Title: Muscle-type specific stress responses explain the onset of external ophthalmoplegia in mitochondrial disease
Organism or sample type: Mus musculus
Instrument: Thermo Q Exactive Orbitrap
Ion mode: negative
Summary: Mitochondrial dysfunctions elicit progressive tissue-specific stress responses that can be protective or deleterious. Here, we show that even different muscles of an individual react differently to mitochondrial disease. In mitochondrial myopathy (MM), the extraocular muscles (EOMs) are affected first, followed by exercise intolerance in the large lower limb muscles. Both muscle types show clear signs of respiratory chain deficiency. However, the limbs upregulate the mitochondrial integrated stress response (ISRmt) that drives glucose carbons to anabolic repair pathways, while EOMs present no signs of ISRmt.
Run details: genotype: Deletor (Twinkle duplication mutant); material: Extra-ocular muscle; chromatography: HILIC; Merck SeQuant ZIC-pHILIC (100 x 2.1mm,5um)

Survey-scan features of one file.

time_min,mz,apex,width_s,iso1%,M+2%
4.17,217.120,3.8e5,7,-,-
4.17,75.045,3.8e5,5,-,-
4.17,71.014,3.3e5,35,-,-
4.17,221.103,2.3e5,5,-,-
4.17,138.056,2.1e5,6,-,-
4.19,73.030,1.0e6,7,-,-
4.19,228.052,4.3e5,6,-,-
4.19,341.085,1.9e5,6,-,-
4.19,211.038,1.8e5,6,-,-
4.21,229.145,2.5e6,7,9,-
4.21,175.073,2.2e6,8,-,-
4.21,192.034,1.1e6,15,-,-
4.21,137.036,6.9e5,8,-,-
4.21,207.088,4.4e5,7,-,-
4.21,133.992,3.9e5,6,-,-
4.23,275.088,2.6e5,6,-,-
4.25,151.051,5.5e5,7,-,-
4.25,58.030,4.9e5,7,-,-
4.27,169.098,1.9e5,8,-,-
4.31,197.059,2.5e6,12,11,-
4.31,60.988,1.6e6,12,-,-
4.31,162.023,3.5e5,8,-,-
4.33,103.041,1.4e6,12,-,-
4.33,114.056,2.2e5,9,-,-
4.35,115.040,3.1e6,12,-,-
4.37,113.036,3.5e5,8,-,-
4.37,159.030,2.5e5,12,-,-
4.37,101.025,2.1e5,8,-,-
4.37,175.025,2.0e5,8,-,-
4.39,101.061,6.0e5,6,-,-
4.39,249.090,2.2e5,8,-,-
4.41,72.009,2.1e5,51,-,-
4.41,116.044,1.6e5,14,-,-
4.43,91.649,1.6e5,15,-,-
4.45,119.072,3.6e6,19,6,-
4.47,212.002,1.7e6,12,-,-
4.47,353.146,9.6e5,12,-,-
4.47,204.067,6.3e5,11,-,-
4.47,168.964,1.9e5,14,-,-
4.50,62.013,2.9e5,70,-,-
4.50,90.028,1.6e5,15,-,-
4.52,60.980,5.3e6,9,-,-
4.52,102.056,2.4e5,29,-,-
4.54,99.046,8.2e5,14,-,-
4.54,187.061,3.1e5,20,-,-
4.56,57.975,6.2e5,11,-,-
4.58,111.009,2.8e5,25,-,-
4.58,190.018,2.5e5,13,-,-
4.60,60.989,1.6e6,6,-,-
4.60,60.010,8.4e5,7,-,-
4.62,86.025,2.6e5,20,-,-
4.62,159.066,2.3e5,11,-,-
4.64,133.051,2.7e5,21,-,-
4.66,114.056,1.4e5,8,-,-
4.68,131.071,4.6e5,27,-,-
4.68,92.975,1.5e5,12,-,-
4.70,219.107,1.3e6,23,-,-
4.70,437.214,1.0e6,16,26,-
4.70,281.099,5.0e5,23,-,-
4.72,60.981,5.4e6,6,-,-
4.72,145.051,9.7e5,15,-,-
4.72,146.082,1.8e5,11,-,-
4.74,173.046,2.0e5,14,-,-
4.76,309.113,3.8e5,19,-,-
4.76,227.067,2.7e5,8,-,-
4.80,110.976,2.1e6,14,-,-
4.82,330.087,6.4e5,12,-,-
4.88,153.019,3.1e5,13,-,-
4.88,171.066,1.5e5,12,-,-
4.89,130.051,3.3e5,32,-,-
4.89,180.034,3.0e5,16,-,-
4.91,107.061,4.2e5,18,-,-
4.95,111.020,3.7e6,6,6,-
4.95,156.013,3.5e5,29,-,-
4.95,269.248,3.4e5,55,-,-
4.97,215.129,5.3e5,39,-,-
4.97,241.217,2.7e5,14,-,-
5.01,102.056,2.6e5,47,-,-
5.03,117.020,4.3e5,20,-,-
5.05,189.004,3.4e5,15,-,-
5.05,86.025,2.5e5,29,-,-
5.05,101.025,2.2e5,32,-,-
5.09,223.119,5.7e5,13,-,-
5.21,166.018,2.2e6,19,-,-
5.21,116.072,2.9e5,89,-,-
5.21,199.170,2.6e5,57,-,-
5.25,142.051,2.8e5,38,-,-
5.25,301.093,2.1e5,12,-,-
5.26,163.061,4.5e5,27,-,-
5.26,154.087,2.0e5,6,-,-
5.28,60.998,2.1e6,5,-,-
5.28,103.040,2.0e6,15,-,-
5.28,91.040,2.8e5,14,-,-
5.30,135.051,2.2e6,20,-,-
5.34,329.085,3.4e5,10,-,-
5.36,533.186,1.3e6,17,25,-
5.36,135.044,1.1e6,15,-,-
5.36,417.117,4.4e5,41,-,-
5.36,241.217,2.3e5,13,-,-
5.38,266.089,5.4e6,22,14,-
5.42,61.005,4.9e6,5,-,-
5.42,129.092,1.7e5,8,-,-
5.44,362.087,2.3e5,12,-,-
5.44,72.009,2.1e5,21,-,-
5.44,119.072,2.1e5,12,-,-
5.46,96.970,2.4e5,22,-,-
5.48,196.029,1.0e6,22,-,-
5.50,60.998,1.8e6,16,-,-
5.50,356.122,2.1e5,8,-,-
5.52,94.991,6.2e5,20,-,-
5.52,315.085,6.0e5,16,-,-
5.59,192.023,2.8e5,30,-,-
5.59,73.030,1.8e5,7,-,-
5.61,239.140,2.0e5,11,-,-
5.63,60.988,1.6e6,19,-,-
5.63,91.040,2.6e5,25,-,-
5.65,239.044,6.3e5,30,-,-
5.67,181.051,1.7e6,28,-,-
5.67,178.018,7.4e5,16,-,-
5.71,117.020,2.7e5,27,-,-
5.75,89.022,2.8e6,8,-,-
5.81,89.047,3.5e6,11,-,-
5.85,60.998,1.5e6,8,-,-
5.85,160.062,4.6e5,34,-,-
5.85,116.072,2.9e5,14,-,-
5.87,60.988,1.6e6,6,-,-
5.89,61.006,4.8e6,11,-,-
5.89,89.002,4.1e6,15,-,-
5.91,86.025,2.5e5,15,-,-
5.98,89.047,5.4e6,13,-,-
6.00,89.034,1.6e6,9,-,-
6.00,156.012,3.1e5,12,-,-
6.00,59.985,2.6e5,14,-,-
6.02,112.052,2.7e6,19,-,-
6.04,75.009,2.8e5,37,-,-
6.04,59.997,2.1e5,9,-,-
6.08,89.046,2.4e6,8,-,-
6.08,237.124,7.5e5,39,-,-
6.08,239.044,3.2e5,12,-,-
6.16,89.016,1.3e6,12,-,-
6.16,115.077,5.0e5,26,-,-
6.18,186.046,1.8e6,35,-,-
6.18,101.025,4.4e5,33,-,-
6.18,253.129,3.6e5,21,-,-
6.20,269.248,3.7e5,34,-,-
6.22,61.006,5.1e6,13,-,-
6.22,87.009,1.5e6,29,-,-
6.24,89.030,1.1e6,12,-,-
6.24,179.056,9.5e5,15,-,-
6.24,96.970,2.6e5,51,-,-
6.26,60.980,3.1e6,4,-,-
6.26,89.017,1.3e6,8,-,-
6.26,60.988,1.2e6,7,-,-
6.26,89.037,5.0e5,16,-,-
6.28,236.005,5.1e5,16,-,-
6.28,241.217,2.5e5,9,-,-
6.32,61.006,5.5e6,5,-,-
6.32,129.056,7.7e5,48,-,-
6.32,199.038,6.4e5,11,-,-
6.34,121.030,8.1e5,35,-,-
6.36,117.020,2.8e5,35,-,-
6.37,117.056,3.5e5,14,-,-
6.37,289.140,3.4e5,24,-,-
6.37,73.030,3.3e5,25,-,-
6.37,213.079,2.5e5,23,-,-
6.39,307.061,3.7e5,16,-,-
6.39,199.170,2.2e5,9,-,-
6.41,91.040,5.5e6,5,-,-
6.41,111.020,4.5e6,7,-,-
6.41,165.077,4.1e5,8,-,-
6.43,435.090,9.5e5,33,-,-
6.45,129.019,3.5e6,11,-,-
6.45,306.058,2.4e6,19,-,-
6.45,339.051,9.7e5,9,-,-
6.45,126.905,6.9e5,14,-,-
6.45,102.057,2.0e5,9,-,-
6.47,60.988,1.6e6,9,-,-
6.47,94.981,1.2e6,16,-,-
6.47,115.040,4.2e5,53,-,-
6.51,62.013,2.8e5,25,-,-
6.53,59.014,3.8e6,10,-,-
6.53,129.031,3.7e5,14,-,-
6.53,198.062,3.6e5,19,-,-
6.53,116.072,2.9e5,20,-,-
6.53,162.023,2.4e5,12,-,-
6.55,169.018,3.9e6,6,-,-
6.55,103.040,1.5e6,30,-,-
6.55,408.142,1.2e6,12,20,-
6.55,225.098,8.6e5,12,-,-
6.55,161.057,2.4e5,14,-,-
6.57,87.045,5.3e6,19,-,-
6.57,243.062,5.1e6,19,12,-
6.57,85.030,1.7e6,21,-,-
6.57,179.056,1.2e6,20,-,-
6.57,487.132,6.7e5,13,-,-
6.57,300.145,5.3e5,13,-,-
6.57,279.039,4.5e5,15,-,-
6.59,196.083,1.7e6,17,-,-
6.59,72.993,7.1e5,10,-,-
6.59,58.006,5.1e5,19,-,-
6.59,252.066,5.0e5,19,-,-
6.59,171.013,1.9e5,6,-,-
6.61,71.014,1.5e6,20,-,-
6.61,119.035,7.4e5,14,-,-
6.61,271.140,7.1e5,16,-,-
6.61,195.087,5.5e5,6,-,-
6.61,243.124,3.4e5,8,-,-
6.61,147.045,3.1e5,15,-,-
6.61,153.998,2.9e5,13,-,-
6.61,170.021,2.2e5,9,-,-
6.61,169.098,2.2e5,8,-,-
6.61,333.094,1.8e5,12,-,-
6.63,192.023,9.7e5,33,-,-
6.63,135.071,8.1e5,15,-,-
6.63,135.107,5.7e5,17,-,-
6.63,413.087,3.4e5,13,-,-
6.63,88.049,3.3e5,6,-,-
6.63,279.126,2.5e5,23,-,-
6.63,175.025,2.1e5,14,-,-
6.63,173.040,2.0e5,6,-,-
6.65,171.043,4.3e5,15,-,-
6.65,396.072,4.3e5,15,-,-
6.65,112.024,3.9e5,15,-,-
6.65,436.092,2.8e5,9,-,-
6.65,69.035,2.6e5,16,-,-
6.67,147.030,3.5e5,16,-,-
6.67,372.105,3.4e5,20,-,-
6.67,121.058,1.9e5,15,-,-
6.67,55.019,1.3e5,13,-,-
6.69,152.002,4.2e6,14,-,-
6.69,135.062,7.2e5,16,-,-
6.69,149.046,2.5e5,10,-,-
6.69,93.045,2.0e5,9,-,-
6.70,116.036,3.5e5,11,-,-
6.72,328.045,8.9e5,19,-,-
6.72,122.976,4.5e5,26,-,-
6.72,136.072,2.5e5,16,-,-
6.76,147.066,2.7e5,21,-,-
6.76,193.024,2.6e5,15,-,-
6.78,121.030,5.8e5,12,-,-
6.82,61.006,4.1e6,8,-,-
6.84,379.101,3.7e5,10,-,-
6.84,89.048,2.1e5,21,-,-
6.84,135.109,1.6e5,9,-,-
6.86,61.006,5.5e6,4,-,-
6.90,59.014,2.6e6,20,-,-
6.90,60.988,1.8e6,7,-,-
6.96,136.028,5.5e5,13,-,-
6.96,171.139,1.9e5,13,-,-
6.98,61.056,3.5e5,70,-,-
6.98,61.018,2.5e5,29,-,-
7.00,157.013,1.6e5,19,-,-
7.04,264.074,3.2e5,15,-,-
7.06,59.025,2.7e6,6,-,-
7.07,372.105,2.5e5,17,-,-
7.09,91.029,1.5e5,8,-,-
7.11,129.019,4.5e6,13,-,-
7.11,129.039,1.3e6,17,-,-
7.11,193.072,9.9e5,17,-,-
7.11,189.088,3.5e5,19,-,-
7.13,103.015,4.0e6,10,-,-
7.13,155.010,5.3e5,13,-,-
7.13,193.024,2.7e5,22,-,-
7.15,59.025,4.1e6,6,-,-
7.15,60.998,1.8e6,5,-,-
7.17,213.078,2.7e5,62,-,-
7.21,335.079,2.5e5,12,-,-
7.21,64.001,2.3e5,19,-,-
7.23,217.083,3.9e5,14,-,-
7.23,99.009,1.8e5,22,-,-
7.25,179.056,2.1e5,10,-,-
7.27,171.139,1.9e5,8,-,-
7.29,100.053,4.2e5,17,-,-
7.29,226.083,2.3e5,15,-,-
7.31,130.087,4.9e6,6,-,-
7.31,124.991,4.4e6,5,-,-
7.31,235.082,1.8e6,15,13,-
7.31,182.049,3.3e5,14,-,-
7.33,129.019,4.8e6,22,-,-
7.33,201.113,1.0e6,19,-,-
7.33,379.057,2.4e5,13,-,-
7.33,169.098,2.4e5,17,-,-
7.35,73.030,1.8e5,8,-,-
7.37,59.014,2.0e6,13,-,-
7.37,297.244,1.5e5,12,-,-
7.39,357.089,8.0e5,20,-,-
7.39,361.081,2.8e5,8,-,-
7.39,178.041,2.6e5,17,-,-
7.40,383.047,7.7e5,16,-,-
7.42,119.035,3.0e5,8,-,-
7.42,318.022,2.1e5,7,-,-
7.44,61.005,5.6e6,7,-,-
7.44,315.002,3.7e5,6,-,-
7.46,143.046,3.0e5,15,-,-
7.46,125.991,2.1e5,10,-,-
7.46,126.020,1.3e5,13,-,-
7.50,317.019,2.6e6,8,-,-
7.52,60.996,3.4e6,5,-,-
7.52,61.006,2.3e6,5,-,-
7.52,60.999,1.2e6,6,-,-
7.52,187.072,3.5e5,15,-,-
7.54,129.092,1.8e5,15,-,-
7.56,117.020,2.5e5,17,-,-
7.58,129.019,3.8e6,12,-,-
7.58,146.046,1.1e6,21,-,-
7.58,119.035,6.0e5,14,-,-
7.60,96.970,3.7e5,33,-,-
7.66,171.139,1.9e5,9,-,-
7.68,158.119,9.1e5,15,-,-
7.70,59.014,2.7e6,21,-,-
7.70,189.041,1.4e6,14,-,-
7.70,160.098,1.2e6,15,-,-
7.70,115.004,9.9e5,31,-,-
7.71,220.119,2.4e5,8,-,-
7.71,154.087,2.3e5,14,-,-
7.73,204.088,6.0e5,14,-,-
7.73,179.056,3.2e5,20,-,-
7.75,202.109,1.1e6,17,-,-
7.75,264.109,8.8e5,16,-,-
7.77,59.014,2.4e6,29,-,-
7.79,129.019,3.3e6,41,-,-
7.79,149.046,3.5e5,31,-,-
7.81,75.009,2.4e6,15,-,-
7.81,162.077,7.6e5,16,-,-
7.83,185.022,7.0e5,15,-,-
7.83,86.025,3.0e5,30,-,-
7.85,148.044,8.8e5,5,-,-
7.85,470.189,8.1e5,9,-,-
7.85,130.023,3.2e5,5,-,-
7.85,62.013,3.1e5,80,-,-
7.89,178.072,1.0e6,13,-,-
7.89,116.072,9.7e5,12,-,-
7.91,384.153,8.9e5,9,-,-
7.93,266.958,3.2e5,7,-,-
7.95,61.012,5.1e5,38,-,-
7.95,155.046,3.1e5,12,-,-
7.97,60.988,1.3e6,8,-,-
7.99,535.154,3.7e6,12,22,-
7.99,268.070,8.9e5,16,-,-
7.99,132.030,7.6e5,13,-,-
8.00,148.044,3.8e6,14,-,-
8.00,59.997,2.5e5,9,-,-
8.00,136.028,2.2e5,19,-,-
8.00,459.100,2.1e5,9,-,-
8.04,60.988,1.6e6,12,-,-
8.04,230.103,3.0e5,15,-,-
8.04,86.025,2.8e5,10,-,-
8.06,163.061,2.5e6,21,-,-
8.06,467.118,5.9e5,14,-,-
8.06,129.092,2.0e5,28,-,-
8.08,137.036,9.0e5,14,-,-
8.10,199.043,2.6e5,13,-,-
8.14,103.040,2.8e5,30,-,-
8.16,391.065,6.1e5,14,-,-
8.16,399.083,5.9e5,10,-,-
8.18,59.996,3.5e5,13,-,-
8.20,136.070,1.9e5,24,-,-
8.28,61.006,2.8e6,5,-,-
8.31,171.066,8.2e5,21,-,-
8.35,351.071,3.1e5,22,-,-
8.37,203.083,5.1e6,18,11,-
8.37,343.053,3.5e5,23,-,-
8.37,71.014,3.0e5,28,-,-
8.39,149.046,2.8e5,7,-,-
8.41,152.996,1.4e6,15,-,-
8.41,213.078,2.7e5,36,-,-
8.43,91.649,2.4e5,46,-,-
8.43,169.098,2.3e5,7,-,-
8.43,303.060,1.8e5,13,-,-
8.45,152.023,3.4e5,16,-,-
8.45,190.036,2.6e5,7,-,-
8.45,241.217,1.7e5,12,-,-
8.47,136.040,6.0e5,15,-,-
8.49,121.030,6.5e5,84,-,-
8.49,155.012,2.3e5,8,-,-
8.49,199.170,2.1e5,13,-,-
8.51,196.029,8.7e5,34,-,-
8.51,269.248,2.0e5,15,-,-
8.51,73.030,2.0e5,9,-,-
8.55,222.098,4.1e5,23,-,-
8.57,163.061,3.5e6,16,8,-
8.59,117.020,1.8e5,31,-,-
8.63,59.014,1.8e6,56,-,-
8.65,105.020,6.7e5,16,-,-
8.65,190.036,2.6e5,9,-,-
8.65,119.035,2.1e5,7,-,-
8.70,242.078,1.7e6,14,-,-
8.72,93.046,2.9e5,19,-,-
8.74,187.098,8.4e5,29,-,-
8.76,179.056,5.2e5,13,-,-
8.76,243.081,2.8e5,14,-,-
8.78,91.040,1.1e6,42,-,-
8.80,166.054,1.6e6,205,-,-
8.80,86.025,2.8e5,57,-,-
8.80,149.045,2.7e5,12,-,-
8.80,130.023,1.4e5,9,-,-
8.88,243.062,9.8e5,12,-,-
8.88,272.944,2.5e5,14,-,-
8.90,60.998,1.9e6,8,-,-
8.90,74.025,1.6e5,8,-,-
